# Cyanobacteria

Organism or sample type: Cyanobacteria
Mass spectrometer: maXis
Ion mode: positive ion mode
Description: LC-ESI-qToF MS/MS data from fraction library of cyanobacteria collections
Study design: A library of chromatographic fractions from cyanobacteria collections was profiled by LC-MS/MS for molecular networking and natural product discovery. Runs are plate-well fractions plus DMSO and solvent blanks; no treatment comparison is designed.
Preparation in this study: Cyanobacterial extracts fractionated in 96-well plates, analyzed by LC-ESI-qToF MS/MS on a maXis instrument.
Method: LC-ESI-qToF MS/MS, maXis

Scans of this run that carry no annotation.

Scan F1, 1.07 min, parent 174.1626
[67.9434(5) 97.9937(23) 99.0542(5) 106.9984(62) 107.9976(5) 108.9938(5) 116.0040(100) 117.0007(9) 125.0111(17) 127.0023(5) 137.0010(44) 139.9971(5) 146.0052(70) 147.0033(10)]

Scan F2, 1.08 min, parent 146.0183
[84.0692(12) 89.9389(10) 97.9923(37) 98.0410(10) 98.9890(10) 106.9776(20) 106.9991(59) 108.9962(14) 114.9846(100) 116.0040(93) 116.9873(11) 117.0056(13) 123.9903(31) 124.9936(13)]

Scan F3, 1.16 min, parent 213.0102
[97.9936(13) 98.9929(7) 106.9981(30) 116.0046(26) 116.9958(8) 134.9782(12) 137.0002(91) 137.9981(11) 146.0062(100) 147.0042(12) 176.0108(17) 177.0045(14) 177.1631(8) 195.0091(9)]

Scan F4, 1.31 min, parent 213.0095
[97.9943(25) 106.9989(44) 116.0029(37) 121.1046(7) 129.9977(8) 135.0506(18) 137.0011(100) 140.9877(7) 146.0063(95) 147.0044(12) 155.0163(7) 165.9366(8) 176.0073(16) 181.0634(7)]

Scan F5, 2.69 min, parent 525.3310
[83.0107(77) 141.1506(76) 167.9727(72) 169.0523(75) 253.1041(75) 263.1273(100) 313.0901(73) 319.0862(73) 337.1216(80) 355.1125(79) 386.9276(73) 391.6583(86) 423.9907(73) 454.0708(73)]

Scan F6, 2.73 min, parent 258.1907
[111.0851(7) 133.0992(10) 134.9541(15) 179.9668(10) 186.0454(8) 190.0893(7) 195.0955(10) 197.1136(9) 207.0849(7) 219.0995(100) 220.1032(10) 221.1232(8) 230.0888(8) 256.1294(10)]

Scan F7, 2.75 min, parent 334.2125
[102.0540(41) 130.0864(100) 158.1159(27) 179.9622(28) 186.1491(88) 199.0786(20) 230.0976(19) 232.1538(54) 233.1551(22) 257.0968(21) 286.1288(35) 315.1339(21) 331.2070(18) 332.1976(36)]

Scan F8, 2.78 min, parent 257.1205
[105.0690(17) 125.0945(23) 133.0990(15) 139.1173(15) 142.0433(14) 149.0960(22) 152.9496(19) 179.9619(16) 197.1146(17) 214.1433(39) 215.1452(18) 219.0993(100) 219.1346(15) 237.1071(26)]

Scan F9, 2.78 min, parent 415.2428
[134.0579(10) 184.1312(7) 197.0454(7) 206.0903(9) 208.0976(7) 219.0983(100) 219.1449(6) 220.0997(27) 223.1215(7) 245.0902(7) 254.1499(6) 300.2852(7) 337.1747(6) 413.2631(34)]

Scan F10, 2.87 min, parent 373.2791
[105.0678(18) 107.9676(9) 130.0846(30) 151.1201(10) 171.1517(10) 186.1477(100) 199.1263(13) 214.1427(10) 231.1186(10) 240.1530(10) 243.1438(13) 313.2260(44) 371.1736(12) 371.2316(15)]

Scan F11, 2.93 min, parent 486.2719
[166.1163(57) 171.1183(58) 226.1052(47) 257.1696(50) 311.1679(64) 341.6880(48) 349.1778(52) 356.1669(100) 403.1980(48) 469.3376(55) 483.2337(50) 484.2617(65) 484.3056(49) 484.3395(54)]

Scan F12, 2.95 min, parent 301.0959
[105.0672(13) 117.0765(10) 162.9724(10) 181.0478(18) 196.0972(11) 223.0921(11) 224.1172(11) 240.9881(11) 253.0950(17) 258.0537(59) 259.0601(17) 286.0473(100) 287.0459(16) 299.2100(14)]

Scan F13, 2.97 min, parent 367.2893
[105.0687(37) 137.0591(31) 183.0762(43) 199.0722(35) 223.1427(36) 251.1377(91) 269.1492(67) 291.1558(34) 297.1787(61) 339.2238(59) 348.1867(38) 365.1578(30) 365.1941(100) 365.2389(34)]

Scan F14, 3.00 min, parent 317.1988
[162.9725(100) 168.0681(54) 169.0239(50) 172.1294(49) 180.9821(44) 240.9876(97) 251.1296(43) 256.1236(51) 267.0356(40) 275.1646(44) 300.1749(51) 315.1552(89) 315.1800(53) 315.2277(41)]

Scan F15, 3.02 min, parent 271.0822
[55.9443(24) 105.0677(30) 137.1300(26) 147.1129(33) 153.0177(100) 154.0213(25) 179.1062(28) 193.1177(27) 201.1364(38) 215.1486(27) 253.0442(29) 269.1314(27) 269.1682(27) 269.2124(27)]

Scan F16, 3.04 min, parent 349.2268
[105.0660(17) 131.0730(15) 148.0717(16) 207.0485(16) 228.1158(13) 230.1066(13) 274.1620(21) 301.1515(14) 303.2037(16) 305.0601(16) 331.1826(19) 347.1448(26) 347.1830(100) 347.2628(18)]

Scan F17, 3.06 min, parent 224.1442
[95.1002(56) 98.9731(43) 105.0704(100) 106.0719(49) 116.9764(41) 117.0389(50) 132.0612(41) 134.0603(41) 147.1177(74) 157.0594(50) 177.1252(43) 181.1217(88) 192.0912(45) 207.1057(56)]

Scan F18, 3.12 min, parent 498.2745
[103.0376(53) 105.0674(34) 123.0821(32) 131.0689(100) 146.0970(30) 192.0991(45) 205.0901(26) 265.1840(23) 322.1645(69) 323.1668(22) 355.1881(23) 368.1709(24) 496.2594(31) 496.3183(37)]

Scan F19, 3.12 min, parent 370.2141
[139.0829(15) 141.0657(15) 207.0973(15) 240.1263(22) 255.0502(15) 269.1486(15) 297.0746(15) 313.2207(29) 333.1984(16) 343.2674(15) 353.2351(16) 367.2937(57) 368.1980(28) 368.2943(100)]

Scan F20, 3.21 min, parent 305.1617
[145.1011(60) 157.0695(40) 171.0661(47) 189.0836(50) 204.1499(40) 214.1342(44) 225.1295(47) 233.1492(65) 246.0508(44) 247.1327(100) 289.1770(56) 291.1601(41) 295.1700(44) 303.1690(41)]

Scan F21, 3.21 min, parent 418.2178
[151.0486(34) 151.0657(37) 160.0558(35) 179.0371(39) 180.9859(35) 227.1252(37) 228.0738(35) 237.0613(37) 288.1183(100) 310.6800(37) 338.1256(39) 343.1669(39) 416.1491(51) 416.2157(72)]

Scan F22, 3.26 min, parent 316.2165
[137.0661(34) 162.9732(76) 167.0459(33) 172.0723(35) 180.9850(40) 186.0899(52) 187.1447(35) 212.1080(51) 238.1409(57) 240.1210(43) 240.9861(100) 243.1569(47) 299.0546(41) 314.2278(42)]

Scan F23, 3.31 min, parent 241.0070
[86.8967(11) 86.9116(11) 127.1145(10) 134.9789(13) 150.9459(13) 162.9729(100) 179.0424(9) 180.9841(30) 182.9764(9) 186.0316(10) 202.1137(10) 221.1521(13) 223.1338(10) 239.1583(14)]

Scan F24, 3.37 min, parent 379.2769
[121.0616(7) 145.0638(6) 207.0334(7) 207.0627(6) 241.2614(6) 263.2095(9) 304.1487(9) 309.1910(6) 313.2171(9) 327.2245(10) 336.1761(15) 355.2569(16) 377.1651(6) 377.2288(100)]

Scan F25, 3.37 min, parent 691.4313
[207.0984(21) 263.0950(39) 269.0996(24) 281.1034(28) 303.1502(22) 307.1188(29) 334.1978(33) 347.1515(26) 349.1971(100) 350.1988(23) 365.1923(46) 366.1969(27) 383.1728(24) 689.3554(28)]

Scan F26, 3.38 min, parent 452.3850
[149.0936(40) 164.9742(43) 169.0705(43) 179.1568(40) 181.0607(62) 224.1419(61) 249.1251(57) 266.1540(100) 290.2279(45) 308.2331(65) 320.1251(45) 331.1913(75) 336.2279(70) 423.2368(46)]

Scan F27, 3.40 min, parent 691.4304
[247.1253(20) 263.0959(14) 281.1027(28) 289.1160(17) 299.1171(16) 334.2003(23) 347.1515(31) 349.1971(100) 365.1902(29) 365.2283(38) 378.2255(16) 379.2444(31) 383.1754(18) 689.4356(17)]

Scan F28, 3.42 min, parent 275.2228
[105.0701(29) 107.0817(39) 117.0636(27) 121.0650(33) 133.1017(49) 145.1008(39) 201.1624(36) 207.1121(31) 229.1624(29) 233.0615(33) 237.1131(35) 257.1888(42) 259.2032(29) 273.1864(100)]

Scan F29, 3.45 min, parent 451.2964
[105.0702(31) 211.1369(26) 216.1049(30) 244.1344(25) 252.1745(33) 279.2483(25) 336.2280(28) 382.2747(31) 392.3248(71) 395.1939(64) 396.1974(49) 417.2238(26) 423.2280(100) 424.2347(31)]

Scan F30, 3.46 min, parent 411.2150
[149.0572(53) 184.0907(60) 192.0776(60) 208.1464(59) 223.1068(59) 227.0951(52) 253.0663(56) 265.0948(58) 283.1120(93) 331.1883(84) 341.1690(53) 399.2437(60) 409.2210(100) 409.2653(94)]

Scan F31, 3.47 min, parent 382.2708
[148.0735(10) 176.1041(7) 260.1976(12) 276.1877(6) 288.2297(17) 318.2391(100) 319.2439(13) 320.2493(6) 323.1975(6) 327.2274(20) 355.2573(20) 356.2589(8) 379.2458(17) 380.2486(19)]

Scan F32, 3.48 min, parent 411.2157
[142.0933(51) 147.0840(77) 162.0231(54) 251.0921(45) 331.1878(100) 333.2020(68) 334.2068(50) 341.1227(53) 342.2617(49) 382.1874(51) 409.1648(59) 409.2118(79) 409.2484(89) 409.3472(66)]

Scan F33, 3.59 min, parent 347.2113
[104.0690(14) 155.0839(12) 165.0892(12) 198.0886(11) 263.1273(18) 267.1861(13) 300.2335(14) 301.1401(100) 302.1449(13) 303.1499(11) 329.1651(11) 331.1899(15) 345.1763(13) 345.2383(15)]

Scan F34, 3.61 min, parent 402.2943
[107.0331(86) 155.0857(92) 156.0710(86) 181.1599(93) 199.0701(88) 238.1224(98) 272.1289(93) 294.1316(88) 300.1406(85) 326.1700(98) 333.2005(86) 351.0749(98) 369.0034(90) 369.2365(100)]

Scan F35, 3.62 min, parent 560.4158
[183.1363(32) 236.2134(31) 289.1760(38) 305.9145(32) 312.1793(40) 340.2693(43) 354.2908(41) 382.2741(70) 383.2753(50) 396.2993(56) 400.2934(100) 401.2995(57) 414.3161(48) 416.2521(40)]

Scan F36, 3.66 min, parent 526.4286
[166.1399(19) 278.2284(21) 306.2895(67) 310.2467(20) 322.2473(29) 348.3027(25) 362.3174(26) 363.3180(37) 366.3120(75) 367.3113(62) 380.3264(100) 381.3265(34) 382.2710(77) 396.2809(29)]

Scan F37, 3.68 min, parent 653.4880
[274.2124(12) 275.2150(5) 333.2021(3) 338.2112(100) 339.2138(24) 340.2106(11) 340.2471(4)]

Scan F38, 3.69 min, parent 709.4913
[175.0577(27) 223.1453(28) 299.9578(30) 338.2077(100) 339.2151(43) 377.2270(36) 393.2187(36) 401.2286(33) 403.2562(32) 421.2320(32) 497.2961(27) 519.2805(30) 705.4402(37) 707.4250(34)]

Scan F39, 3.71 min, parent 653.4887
[274.2137(10) 323.1954(4) 338.1428(3) 338.2109(100) 339.2152(14) 340.2101(14) 347.1859(4)]

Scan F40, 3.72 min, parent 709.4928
[95.0866(43) 164.1396(48) 181.0848(69) 230.1608(44) 271.1451(48) 289.1500(42) 338.2115(94) 377.2349(93) 401.2325(80) 402.2660(100) 437.1909(57) 456.1681(43) 462.1628(47) 482.2543(44)]

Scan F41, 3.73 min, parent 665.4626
[145.1071(51) 149.0913(65) 248.1277(38) 308.2544(42) 333.2066(85) 338.2121(100) 354.2437(63) 355.1852(76) 356.1910(62) 363.0233(40) 363.1067(40) 379.2428(55) 392.1079(40) 662.4426(40)]

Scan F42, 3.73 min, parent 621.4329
[93.0795(20) 195.1037(19) 235.1444(20) 330.1871(21) 333.2046(100) 334.2011(39) 335.1901(32) 338.2146(22) 349.1726(19) 355.1859(20) 431.2164(20) 463.2488(21) 518.3519(19) 619.4412(34)]

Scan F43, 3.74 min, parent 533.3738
[143.0674(48) 175.1132(48) 194.0629(53) 221.1142(59) 268.1393(54) 275.2530(48) 278.1922(48) 295.1837(68) 333.2021(63) 380.1829(100) 380.8039(49) 475.9441(51) 478.9875(49) 530.3801(66)]

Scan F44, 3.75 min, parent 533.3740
[104.0650(47) 190.1742(46) 233.1137(100) 259.1292(51) 277.2671(47) 286.1503(88) 313.1850(45) 321.0874(47) 375.6881(50) 404.0812(47) 422.2029(55) 469.6922(53) 504.3724(46) 524.6909(60)]

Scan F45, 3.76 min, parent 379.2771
[104.0714(22) 113.0609(9) 183.1392(8) 185.1507(9) 187.1434(8) 217.1438(10) 254.0646(9) 303.2340(8) 315.1608(9) 321.1398(12) 341.0665(8) 347.2159(12) 373.1662(8) 377.2288(100)]

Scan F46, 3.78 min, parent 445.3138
[155.1105(47) 160.1109(88) 162.0938(47) 211.0721(56) 249.1471(44) 275.1646(45) 337.8072(45) 340.1664(47) 367.1157(64) 369.1319(56) 428.2998(47) 443.1460(100) 443.2342(72) 443.2788(58)]

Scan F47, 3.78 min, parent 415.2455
[119.0858(100) 120.0881(13) 135.0788(11) 136.0819(10) 285.0911(13) 313.0723(17) 328.0932(16) 337.0740(22) 377.2294(14) 383.1162(27) 384.1148(17) 396.2199(11) 413.1114(11) 413.1978(37)]

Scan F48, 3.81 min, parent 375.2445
[97.0642(62) 151.0021(61) 183.1579(56) 206.0219(76) 235.1526(57) 253.1170(100) 273.1836(61) 293.1700(57) 295.1870(75) 297.1509(86) 321.9934(66) 331.1878(60) 341.2610(57) 347.7053(61)]

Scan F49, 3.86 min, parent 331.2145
[62.8878(28) 107.0847(26) 133.0578(29) 133.0992(33) 137.0955(30) 146.0949(29) 167.0292(58) 172.1453(36) 205.1605(31) 251.0038(29) 251.1604(100) 255.1811(38) 261.1939(37) 329.1786(39)]

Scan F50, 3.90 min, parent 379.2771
[93.0735(17) 120.0426(17) 147.0765(19) 163.1137(19) 192.0719(18) 234.1378(17) 257.1307(19) 279.2048(23) 299.1869(18) 303.1862(19) 323.1938(22) 333.2074(18) 341.2114(17) 377.2257(100)]

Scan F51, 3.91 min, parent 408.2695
[166.0902(12) 184.0905(12) 193.0825(18) 267.1753(11) 274.8169(12) 291.0985(13) 322.1430(12) 331.1865(100) 332.1904(17) 347.1522(15) 349.1979(15) 350.1896(24) 378.2719(12) 406.2768(18)]

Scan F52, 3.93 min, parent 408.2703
[125.0902(7) 133.9613(7) 232.1338(8) 240.0978(7) 293.0475(8) 308.9080(7) 320.2108(8) 331.1865(100) 332.1895(39) 333.1989(8) 350.1893(9) 379.2254(16) 406.0154(9) 406.7373(7)]

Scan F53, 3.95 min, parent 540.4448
[105.0702(17) 207.1603(11) 273.1443(10) 299.1763(10) 310.2516(11) 320.3067(23) 360.1704(12) 362.3155(37) 378.2673(12) 380.3260(100) 381.3366(19) 396.2887(33) 397.2902(20) 402.2433(12)]

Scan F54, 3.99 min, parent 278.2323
[117.0692(65) 133.1038(66) 163.1065(72) 167.1128(73) 184.0641(62) 206.1936(62) 207.0316(65) 225.0700(68) 236.1159(65) 238.1166(70) 253.1174(68) 259.2095(100) 269.1245(62) 276.1629(66)]

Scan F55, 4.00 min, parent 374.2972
[117.0089(69) 117.0713(75) 155.0860(62) 234.1601(62) 257.1154(79) 269.1310(74) 275.2025(64) 283.1828(75) 301.1761(73) 308.1603(67) 316.1473(76) 344.2261(100) 356.2166(71) 365.7279(75)]

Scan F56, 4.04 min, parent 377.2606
[107.0496(43) 133.0623(46) 143.0768(48) 193.0993(41) 209.0431(45) 225.0936(41) 266.0937(43) 290.1881(61) 315.1522(50) 325.2005(48) 349.0497(44) 374.2631(90) 375.2137(69) 375.2651(100)]

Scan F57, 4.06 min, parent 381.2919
[104.0672(40) 109.0995(29) 125.1168(24) 163.1113(18) 226.1456(20) 253.1118(19) 263.2127(18) 283.1086(19) 303.9409(19) 307.1531(18) 331.1226(18) 344.1931(19) 345.2365(30) 379.2453(100)]

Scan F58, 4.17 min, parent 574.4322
[241.1471(23) 289.1772(26) 291.1510(50) 308.1284(26) 336.2147(30) 343.1440(24) 414.3108(100) 415.3198(32) 430.2734(41) 509.0481(23) 515.1809(23) 556.3727(23) 572.3653(45) 572.4111(55)]

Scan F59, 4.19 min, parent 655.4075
[235.2910(4) 260.0760(5) 303.3346(4) 329.1411(9) 331.1870(6) 347.1550(19) 347.2209(7) 348.1563(4) 349.1989(100) 350.1998(12) 351.2053(7) 393.2657(4) 468.1844(4) 501.2465(11)]

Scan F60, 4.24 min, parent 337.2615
[119.0863(10) 156.0337(14) 158.9327(10) 219.1714(11) 246.9003(12) 255.1094(10) 261.1025(10) 283.2091(12) 287.1775(11) 307.1930(14) 315.6906(14) 317.1807(12) 335.2177(100) 335.2524(25)]
